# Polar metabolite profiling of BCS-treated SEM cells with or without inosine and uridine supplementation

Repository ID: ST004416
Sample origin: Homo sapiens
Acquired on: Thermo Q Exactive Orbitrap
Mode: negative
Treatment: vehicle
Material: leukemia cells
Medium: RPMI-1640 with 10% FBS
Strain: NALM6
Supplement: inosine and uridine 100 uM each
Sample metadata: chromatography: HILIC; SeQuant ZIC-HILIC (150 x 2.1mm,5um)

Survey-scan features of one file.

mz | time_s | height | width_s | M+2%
211.098 | 153 | 3.9e5 | 25 | -
426.953 | 153 | 2.6e5 | 13 | -
637.968 | 153 | 1.8e5 | 7 | -
241.036 | 153 | 1.8e5 | 7 | -
126.021 | 153 | 1.4e5 | 15 | -
167.109 | 153 | 1.4e5 | 5 | -
302.061 | 153 | 1.3e5 | 9 | -
172.099 | 153 | 1.3e5 | 13 | -
114.021 | 153 | 8.9e4 | 12 | -
182.988 | 154 | 1.2e6 | 13 | 16
805.988 | 154 | 9.6e5 | 9 | 29
171.067 | 154 | 3.1e5 | 29 | -
143.073 | 154 | 2.7e5 | 12 | -
199.008 | 154 | 2.6e5 | 13 | -
337.991 | 154 | 1.9e5 | 9 | -
209.010 | 154 | 1.7e5 | 13 | -
397.963 | 154 | 1.2e5 | 8 | -
187.135 | 154 | 1.2e5 | 10 | -
191.021 | 155 | 2.5e5 | 22 | -
151.041 | 155 | 2.0e5 | 10 | -
93.035 | 155 | 1.8e5 | 22 | -
158.083 | 155 | 1.5e5 | 15 | -
748.532 | 155 | 1.5e5 | 13 | -
156.014 | 155 | 1.4e5 | 8 | -
101.061 | 156 | 4.1e5 | 14 | -
115.041 | 156 | 3.6e5 | 16 | -
153.993 | 156 | 2.8e5 | 15 | -
178.052 | 156 | 1.8e5 | 12 | -
173.047 | 156 | 1.6e5 | 12 | -
155.073 | 156 | 1.6e5 | 13 | -
252.088 | 156 | 1.1e5 | 8 | -
186.114 | 157 | 1.4e6 | 15 | -
734.008 | 157 | 8.5e5 | 16 | -
736.007 | 157 | 1.9e5 | 12 | -
363.978 | 157 | 1.6e5 | 17 | -
200.003 | 157 | 1.5e5 | 14 | -
170.003 | 158 | 6.6e5 | 12 | -
310.003 | 158 | 4.6e5 | 12 | -
147.058 | 158 | 3.2e5 | 10 | -
266.013 | 158 | 1.9e5 | 5 | -
313.165 | 158 | 1.5e5 | 21 | -
150.991 | 159 | 3.6e5 | 38 | -
229.145 | 159 | 2.9e5 | 27 | -
86.025 | 159 | 1.4e5 | 17 | -
446.971 | 161 | 5.6e5 | 27 | -
172.000 | 161 | 2.5e5 | 9 | -
237.125 | 161 | 1.6e5 | 13 | -
861.555 | 161 | 1.3e5 | 10 | -
397.947 | 162 | 1.1e6 | 18 | -
413.942 | 162 | 4.9e5 | 17 | -
735.012 | 162 | 3.2e5 | 14 | -
244.046 | 162 | 2.2e5 | 9 | -
399.943 | 162 | 2.2e5 | 21 | -
158.128 | 162 | 2.1e5 | 10 | -
157.052 | 162 | 1.9e5 | 16 | -
241.218 | 162 | 1.7e5 | 21 | -
768.552 | 162 | 1.4e5 | 14 | -
229.036 | 162 | 1.3e5 | 13 | -
94.995 | 162 | 1.3e5 | 14 | -
337.980 | 162 | 1.2e5 | 12 | -
224.978 | 162 | 1.2e5 | 6 | -
222.982 | 163 | 1.8e6 | 31 | -
181.993 | 163 | 3.5e5 | 18 | -
122.008 | 163 | 2.8e5 | 31 | -
71.890 | 163 | 2.4e5 | 27 | -
790.976 | 163 | 1.6e5 | 10 | -
149.002 | 163 | 1.2e5 | 7 | -
91.022 | 164 | 7.4e5 | 9 | -
134.049 | 164 | 7.3e5 | 15 | -
147.021 | 164 | 5.5e5 | 30 | -
322.980 | 164 | 4.0e5 | 16 | -
339.029 | 164 | 3.3e5 | 15 | -
106.996 | 164 | 1.9e5 | 17 | -
127.078 | 164 | 1.7e5 | 17 | -
298.156 | 164 | 1.5e5 | 10 | -
98.967 | 164 | 1.2e5 | 12 | -
533.992 | 164 | 1.2e5 | 9 | -
176.040 | 165 | 2.7e5 | 18 | -
364.989 | 166 | 1.5e6 | 12 | -
155.994 | 166 | 1.4e6 | 10 | -
648.983 | 166 | 8.1e5 | 30 | -
368.966 | 166 | 3.7e5 | 17 | -
744.557 | 166 | 2.0e5 | 27 | -
316.011 | 166 | 1.8e5 | 15 | -
142.052 | 166 | 1.6e5 | 23 | -
139.995 | 166 | 1.5e5 | 9 | -
181.027 | 166 | 9.1e4 | 6 | -
111.010 | 168 | 6.2e5 | 17 | -
127.005 | 168 | 2.7e5 | 15 | -
75.009 | 168 | 2.1e5 | 33 | -
223.986 | 168 | 1.7e5 | 23 | -
198.987 | 168 | 1.5e5 | 14 | -
353.049 | 169 | 7.5e5 | 13 | -
442.932 | 169 | 3.7e5 | 16 | -
820.971 | 169 | 2.8e5 | 21 | -
378.809 | 169 | 2.8e5 | 8 | -
138.003 | 169 | 1.7e5 | 23 | -
275.013 | 169 | 1.4e5 | 10 | -
122.004 | 169 | 1.3e5 | 24 | -
338.973 | 169 | 1.1e5 | 13 | -
83.014 | 170 | 1.8e6 | 8 | -
228.023 | 170 | 3.1e5 | 14 | -
169.009 | 170 | 2.9e5 | 43 | -
216.934 | 170 | 2.4e5 | 14 | -
219.042 | 170 | 1.9e5 | 16 | -
113.026 | 170 | 1.9e5 | 20 | -
156.997 | 170 | 1.6e5 | 22 | -
262.988 | 170 | 1.5e5 | 18 | -
144.031 | 171 | 4.8e5 | 14 | -
161.991 | 171 | 3.1e5 | 31 | -
220.019 | 171 | 1.5e5 | 28 | -
99.020 | 171 | 1.4e5 | 17 | -
107.992 | 172 | 1.6e6 | 7 | -
136.995 | 172 | 3.8e5 | 32 | -
876.867 | 172 | 2.2e5 | 7 | -
170.011 | 173 | 7.0e5 | 14 | -
153.989 | 173 | 5.0e5 | 5 | -
166.055 | 173 | 4.0e5 | 44 | -
94.996 | 173 | 3.3e5 | 9 | -
462.900 | 173 | 1.8e5 | 18 | -
151.052 | 173 | 1.8e5 | 13 | -
74.025 | 173 | 1.8e5 | 22 | -
84.975 | 173 | 1.4e5 | 6 | -
426.913 | 174 | 1.2e6 | 10 | -
151.965 | 174 | 6.5e5 | 26 | -
431.931 | 174 | 2.8e5 | 9 | -
490.880 | 174 | 2.8e5 | 20 | -
276.980 | 174 | 1.7e5 | 9 | -
854.886 | 176 | 1.7e6 | 14 | -
426.907 | 176 | 1.4e6 | 17 | -
152.972 | 176 | 9.1e5 | 20 | -
169.989 | 176 | 2.6e5 | 7 | -
100.986 | 176 | 2.1e5 | 30 | -
430.928 | 178 | 1.4e6 | 23 | -
426.961 | 178 | 1.3e6 | 14 | -
106.737 | 178 | 4.3e5 | 14 | -
84.009 | 178 | 2.3e5 | 20 | -
71.014 | 178 | 2.1e5 | 7 | -
274.984 | 179 | 1.8e6 | 13 | -
128.037 | 179 | 8.1e5 | 60 | -
94.996 | 179 | 6.7e5 | 7 | -
106.997 | 179 | 5.9e5 | 13 | -
426.703 | 179 | 3.6e5 | 12 | -
137.037 | 179 | 3.4e5 | 8 | -
153.989 | 180 | 6.6e5 | 7 | -
112.988 | 180 | 6.1e5 | 6 | -
260.923 | 180 | 3.8e5 | 13 | -
378.987 | 181 | 1.3e6 | 15 | -
155.964 | 181 | 6.3e5 | 11 | -
212.966 | 183 | 8.4e5 | 11 | -
825.912 | 183 | 8.0e5 | 3 | -
153.008 | 183 | 7.9e5 | 24 | -
156.967 | 183 | 7.6e5 | 18 | -
275.987 | 183 | 5.2e5 | 8 | -
844.896 | 183 | 5.1e5 | 10 | -
707.144 | 184 | 8.2e5 | 10 | -
141.956 | 184 | 6.3e5 | 15 | -
721.159 | 185 | 8.1e5 | 13 | -
200.957 | 185 | 7.3e5 | 11 | -
128.965 | 186 | 1.4e6 | 20 | -
188.985 | 186 | 1.2e6 | 9 | -
411.963 | 186 | 1.1e6 | 7 | -
261.958 | 186 | 1.0e6 | 21 | -
339.961 | 187 | 1.5e6 | 16 | -
152.984 | 187 | 1.4e6 | 9 | -
150.987 | 187 | 1.1e6 | 15 | -
153.068 | 187 | 6.7e5 | 13 | -
218.104 | 188 | 1.7e6 | 24 | -
412.956 | 188 | 8.0e5 | 9 | -
114.969 | 189 | 1.8e6 | 20 | -
492.932 | 189 | 1.7e6 | 24 | -
261.989 | 189 | 1.3e6 | 11 | -
197.007 | 189 | 7.5e5 | 7 | -
194.012 | 191 | 1.1e6 | 14 | -
108.004 | 191 | 8.2e5 | 15 | -
395.007 | 192 | 1.9e6 | 13 | -
175.976 | 195 | 1.2e6 | 11 | -
147.016 | 195 | 1.2e6 | 14 | -
167.989 | 196 | 1.6e6 | 38 | -
260.969 | 197 | 1.4e6 | 11 | -
198.986 | 197 | 1.3e6 | 21 | -
185.961 | 197 | 1.2e6 | 30 | -
170.992 | 199 | 1.3e6 | 10 | -
229.999 | 199 | 1.2e6 | 14 | -
138.981 | 200 | 1.8e6 | 18 | -
197.006 | 200 | 1.1e6 | 8 | -
229.016 | 202 | 1.7e6 | 11 | -
259.963 | 203 | 1.4e6 | 21 | -
108.004 | 205 | 1.4e6 | 25 | -
138.943 | 205 | 1.3e6 | 15 | -
202.014 | 207 | 1.7e6 | 29 | -
198.015 | 208 | 1.6e6 | 26 | -
175.976 | 208 | 1.3e6 | 8 | -
151.995 | 212 | 1.7e6 | 14 | -
306.999 | 214 | 1.8e6 | 7 | -
198.987 | 214 | 1.7e6 | 16 | -
173.027 | 214 | 1.4e6 | 9 | -
305.978 | 215 | 1.7e6 | 13 | -
154.994 | 215 | 1.6e6 | 17 | -
813.925 | 216 | 1.8e6 | 15 | -
139.031 | 216 | 1.7e6 | 52 | -
291.956 | 216 | 1.6e6 | 10 | -
122.989 | 218 | 1.7e6 | 6 | -
88.108 | 219 | 1.5e6 | 15 | -
126.987 | 222 | 1.5e6 | 18 | -
217.983 | 222 | 1.3e6 | 20 | -
140.994 | 223 | 1.2e6 | 9 | -
201.997 | 225 | 1.6e6 | 15 | -
178.988 | 225 | 1.5e6 | 28 | -
258.872 | 225 | 1.3e6 | 9 | -
258.028 | 226 | 1.9e6 | 11 | -
246.985 | 230 | 1.6e6 | 22 | -
202.014 | 231 | 1.9e6 | 9 | -
108.004 | 232 | 1.6e6 | 20 | -
305.978 | 233 | 1.7e6 | 8 | -
175.976 | 234 | 1.8e6 | 8 | -
155.990 | 234 | 1.6e6 | 8 | -
201.997 | 235 | 1.4e6 | 10 | -
76.748 | 235 | 1.0e6 | 15 | -
88.105 | 238 | 1.9e6 | 36 | -
148.995 | 238 | 1.8e6 | 12 | -
200.984 | 241 | 1.6e6 | 21 | -
257.934 | 243 | 1.9e6 | 6 | -
205.983 | 248 | 1.6e6 | 10 | -
305.978 | 250 | 1.8e6 | 21 | -
78.906 | 250 | 1.6e6 | 93 | -
76.748 | 250 | 1.5e6 | 14 | -
217.983 | 250 | 1.4e6 | 10 | -
84.975 | 250 | 1.1e6 | 9 | -
201.997 | 251 | 1.5e6 | 7 | -
88.218 | 251 | 1.5e6 | 24 | -
156.003 | 251 | 1.3e6 | 8 | -
138.944 | 256 | 1.6e6 | 13 | -
215.988 | 258 | 1.5e6 | 14 | -
148.995 | 261 | 1.7e6 | 11 | -
167.989 | 261 | 1.4e6 | 5 | -
88.218 | 263 | 1.8e6 | 12 | -
109.984 | 263 | 1.2e6 | 10 | -
108.004 | 268 | 1.8e6 | 29 | -
155.990 | 268 | 1.5e6 | 22 | -
98.992 | 270 | 1.1e6 | 12 | -
307.128 | 272 | 1.2e6 | 9 | -
176.985 | 277 | 1.8e6 | 14 | -
175.976 | 278 | 1.5e6 | 30 | -
197.738 | 279 | 1.8e6 | 24 | -
126.987 | 280 | 1.5e6 | 17 | -
76.748 | 281 | 1.3e6 | 37 | -
108.004 | 283 | 1.8e6 | 16 | -
88.218 | 284 | 1.5e6 | 6 | -
230.996 | 286 | 1.9e6 | 9 | -
155.977 | 286 | 1.7e6 | 20 | -
258.024 | 288 | 1.9e6 | 14 | -
201.997 | 288 | 1.7e6 | 16 | -
168.047 | 289 | 1.7e6 | 14 | -
205.983 | 289 | 1.6e6 | 17 | -
147.016 | 289 | 1.2e6 | 8 | -
215.988 | 291 | 1.8e6 | 7 | -
202.014 | 291 | 1.5e6 | 16 | -
137.106 | 291 | 1.3e6 | 16 | -
151.995 | 292 | 1.8e6 | 9 | -
138.944 | 292 | 1.2e6 | 8 | -
139.024 | 293 | 1.5e6 | 14 | -
126.969 | 293 | 1.5e6 | 16 | -
395.990 | 293 | 1.4e6 | 10 | -
198.015 | 294 | 1.3e6 | 29 | -
139.031 | 294 | 1.2e6 | 7 | -
259.963 | 295 | 1.4e6 | 13 | -
278.983 | 296 | 1.5e6 | 7 | -
226.018 | 296 | 1.4e6 | 8 | -
228.952 | 296 | 1.1e6 | 17 | -
427.940 | 297 | 1.6e6 | 15 | -
428.932 | 299 | 1.5e6 | 26 | -
94.981 | 299 | 1.0e6 | 32 | -
258.028 | 299 | 9.8e5 | 7 | -
325.185 | 300 | 1.2e6 | 32 | -
148.995 | 300 | 1.0e6 | 27 | -
395.052 | 301 | 8.7e5 | 6 | -
261.989 | 301 | 8.2e5 | 9 | -
310.977 | 301 | 7.3e5 | 7 | -
138.993 | 302 | 1.6e6 | 10 | -
173.008 | 302 | 1.1e6 | 7 | -
272.002 | 302 | 8.6e5 | 10 | -
138.969 | 302 | 8.3e5 | 25 | -
203.083 | 303 | 7.2e5 | 15 | -
721.159 | 304 | 8.0e5 | 12 | -
258.007 | 307 | 1.9e6 | 16 | -
707.144 | 307 | 1.0e6 | 20 | -
394.908 | 307 | 9.5e5 | 6 | -
294.993 | 307 | 8.6e5 | 23 | -
218.990 | 307 | 7.1e5 | 15 | -
307.128 | 307 | 6.4e5 | 14 | -
226.009 | 308 | 1.6e6 | 33 | -
138.944 | 308 | 7.5e5 | 9 | -
394.914 | 309 | 1.8e6 | 18 | -
257.955 | 310 | 1.4e6 | 8 | -
353.974 | 310 | 1.1e6 | 27 | -
178.988 | 310 | 6.8e5 | 9 | -
394.747 | 311 | 1.8e6 | 12 | -
138.003 | 311 | 1.7e6 | 30 | -
202.014 | 311 | 8.1e5 | 6 | -
339.200 | 311 | 6.4e5 | 14 | -
259.970 | 312 | 1.5e6 | 31 | -
126.987 | 312 | 8.9e5 | 9 | -
156.997 | 312 | 4.9e5 | 9 | -
311.168 | 314 | 8.2e5 | 36 | -
395.995 | 315 | 1.7e6 | 67 | -
595.981 | 315 | 1.5e6 | 25 | -
140.992 | 315 | 8.3e5 | 16 | -
199.991 | 315 | 4.5e5 | 7 | -
813.925 | 316 | 1.7e6 | 74 | -
152.986 | 316 | 1.5e6 | 28 | -
246.985 | 316 | 6.3e5 | 8 | -
88.218 | 317 | 5.6e5 | 27 | -
310.977 | 319 | 7.8e5 | 16 | -
272.002 | 321 | 7.9e5 | 12 | -
200.985 | 322 | 6.4e5 | 12 | -
258.028 | 322 | 5.9e5 | 13 | -
141.021 | 324 | 1.6e6 | 17 | -
159.031 | 324 | 1.0e6 | 16 | -
257.938 | 324 | 7.2e5 | 8 | -
152.986 | 325 | 1.6e6 | 22 | -
94.996 | 325 | 1.3e6 | 7 | -
707.143 | 325 | 1.0e6 | 13 | -
154.995 | 325 | 8.2e5 | 9 | -
395.054 | 325 | 7.9e5 | 6 | -
394.885 | 325 | 7.5e5 | 15 | -
199.991 | 325 | 4.9e5 | 14 | -
394.749 | 326 | 1.6e6 | 7 | -
395.989 | 326 | 1.4e6 | 23 | -
814.920 | 326 | 1.1e6 | 48 | -
377.053 | 326 | 8.0e5 | 28 | -
394.915 | 327 | 9.3e5 | 10 | -
269.039 | 329 | 6.8e5 | 5 | -
88.218 | 329 | 4.8e5 | 15 | -
138.969 | 330 | 6.1e5 | 12 | -
307.004 | 331 | 1.3e6 | 28 | -
277.990 | 331 | 9.4e5 | 10 | -
258.096 | 331 | 7.1e5 | 10 | -
90.028 | 332 | 1.3e6 | 57 | -
379.978 | 332 | 7.2e5 | 36 | -
189.980 | 333 | 5.3e5 | 7 | -
155.977 | 333 | 4.0e5 | 12 | -
257.870 | 334 | 1.5e6 | 8 | -
428.933 | 334 | 1.2e6 | 13 | -
207.983 | 336 | 7.0e5 | 9 | -
245.972 | 336 | 6.2e5 | 24 | -
396.175 | 336 | 5.3e5 | 10 | -
258.091 | 337 | 1.5e6 | 15 | -
83.014 | 337 | 1.5e6 | 24 | -
130.024 | 337 | 1.3e6 | 23 | -
394.763 | 338 | 1.5e6 | 5 | -
307.129 | 338 | 5.2e5 | 8 | -
100.012 | 338 | 4.3e5 | 29 | -
584.977 | 339 | 1.6e6 | 32 | -
395.021 | 339 | 1.2e6 | 8 | -
392.036 | 339 | 1.2e6 | 25 | -
395.941 | 339 | 1.1e6 | 48 | -
234.034 | 339 | 9.3e5 | 28 | -
261.974 | 339 | 6.0e5 | 14 | -
758.969 | 340 | 1.7e6 | 44 | -
394.915 | 340 | 1.5e6 | 8 | -
101.025 | 340 | 1.5e6 | 39 | -
281.051 | 340 | 1.1e6 | 20 | -
123.988 | 340 | 5.4e5 | 12 | -
347.026 | 341 | 1.8e6 | 14 | -
263.041 | 341 | 1.3e6 | 28 | -
141.021 | 341 | 7.2e5 | 10 | -
115.005 | 341 | 7.1e5 | 10 | -
363.996 | 341 | 4.8e5 | 45 | -
156.003 | 341 | 4.6e5 | 8 | -
73.029 | 341 | 4.0e5 | 12 | -
152.986 | 342 | 1.4e6 | 20 | -
148.995 | 342 | 5.1e5 | 12 | -
365.036 | 342 | 3.5e5 | 7 | -
71.014 | 344 | 1.4e6 | 25 | -
306.844 | 344 | 3.0e5 | 6 | -
87.009 | 345 | 1.1e6 | 30 | -
129.023 | 345 | 4.5e5 | 15 | -
124.995 | 346 | 1.3e6 | 6 | -
117.021 | 346 | 4.2e5 | 21 | -
175.983 | 347 | 5.6e5 | 12 | -
308.968 | 347 | 4.1e5 | 14 | -
280.067 | 347 | 2.9e5 | 10 | -
226.997 | 348 | 8.1e5 | 23 | -
212.076 | 348 | 3.5e5 | 15 | -
154.016 | 349 | 1.4e6 | 77 | -
174.013 | 349 | 1.3e6 | 18 | -
373.022 | 349 | 7.6e5 | 20 | -
113.993 | 349 | 3.3e5 | 15 | -
394.749 | 351 | 1.9e6 | 6 | -
410.959 | 351 | 8.1e5 | 32 | -
395.166 | 352 | 1.4e6 | 13 | -
408.047 | 352 | 1.2e6 | 10 | -
124.995 | 352 | 1.2e6 | 13 | -
307.048 | 352 | 1.1e6 | 29 | -
116.073 | 352 | 8.9e5 | 20 | -
395.989 | 352 | 8.0e5 | 33 | -
94.996 | 352 | 7.3e5 | 13 | -
258.088 | 352 | 6.8e5 | 12 | -
407.028 | 352 | 5.6e5 | 43 | -
